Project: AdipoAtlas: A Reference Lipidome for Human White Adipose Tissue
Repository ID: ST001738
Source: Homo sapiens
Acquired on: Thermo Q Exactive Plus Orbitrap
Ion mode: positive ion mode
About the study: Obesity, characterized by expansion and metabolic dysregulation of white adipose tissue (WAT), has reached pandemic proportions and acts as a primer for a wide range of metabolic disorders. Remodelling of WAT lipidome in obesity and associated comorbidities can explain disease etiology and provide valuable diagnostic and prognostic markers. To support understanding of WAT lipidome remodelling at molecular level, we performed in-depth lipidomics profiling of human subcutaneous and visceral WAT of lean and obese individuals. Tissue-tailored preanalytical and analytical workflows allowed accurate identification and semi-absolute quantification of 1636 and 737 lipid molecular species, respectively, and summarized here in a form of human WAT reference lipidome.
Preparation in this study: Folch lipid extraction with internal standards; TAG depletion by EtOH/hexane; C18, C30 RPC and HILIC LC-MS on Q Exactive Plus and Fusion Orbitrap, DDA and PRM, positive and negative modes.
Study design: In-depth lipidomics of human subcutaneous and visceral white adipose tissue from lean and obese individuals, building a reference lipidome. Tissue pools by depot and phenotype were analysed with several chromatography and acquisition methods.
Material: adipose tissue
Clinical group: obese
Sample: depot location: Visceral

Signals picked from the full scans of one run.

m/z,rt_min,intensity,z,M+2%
745.012,10.27,7.9e5,-,-
146.980,10.27,4.7e6,-,-
177.055,10.29,1.4e6,-,-
551.425,10.29,9.3e5,-,-
164.921,10.29,8.7e5,-,-
223.096,10.29,7.4e5,-,-
422.360,10.29,7.2e5,-,-
396.383,10.30,1.0e6,1,-
159.030,10.31,6.7e5,-,-
332.292,10.31,6.0e5,-,-
214.085,10.32,1.0e6,-,-
103.956,10.33,1.5e6,-,-
436.342,10.34,2.4e6,1,5
279.159,10.34,2.2e6,1,-
167.034,10.34,6.7e5,-,-
191.070,10.34,4.7e5,-,-
722.497,10.34,7.8e5,2,-
209.081,10.34,4.7e5,-,-
146.980,10.35,4.8e6,-,-
214.084,10.36,1.0e6,-,-
430.243,10.36,5.5e5,-,-
159.011,10.37,1.1e6,-,-
519.043,10.38,5.2e5,-,-
549.409,10.39,3.8e6,1,-
567.420,10.39,2.5e6,1,9
429.240,10.39,2.1e6,-,-
566.410,10.39,5.3e5,-,-
700.985,10.39,4.9e5,1,-
214.084,10.40,1.0e6,-,-
700.484,10.41,5.2e5,-,-
102.092,10.44,4.6e6,1,-
565.404,10.44,8.3e5,-,-
103.956,10.48,1.3e6,-,-
223.096,10.49,7.3e5,-,-
214.084,10.53,1.1e6,-,-
159.011,10.54,1.0e6,-,-
393.297,10.55,3.3e6,-,-
141.000,10.56,3.7e6,-,-
401.341,10.58,1.4e6,1,-
409.271,10.58,8.8e5,-,-
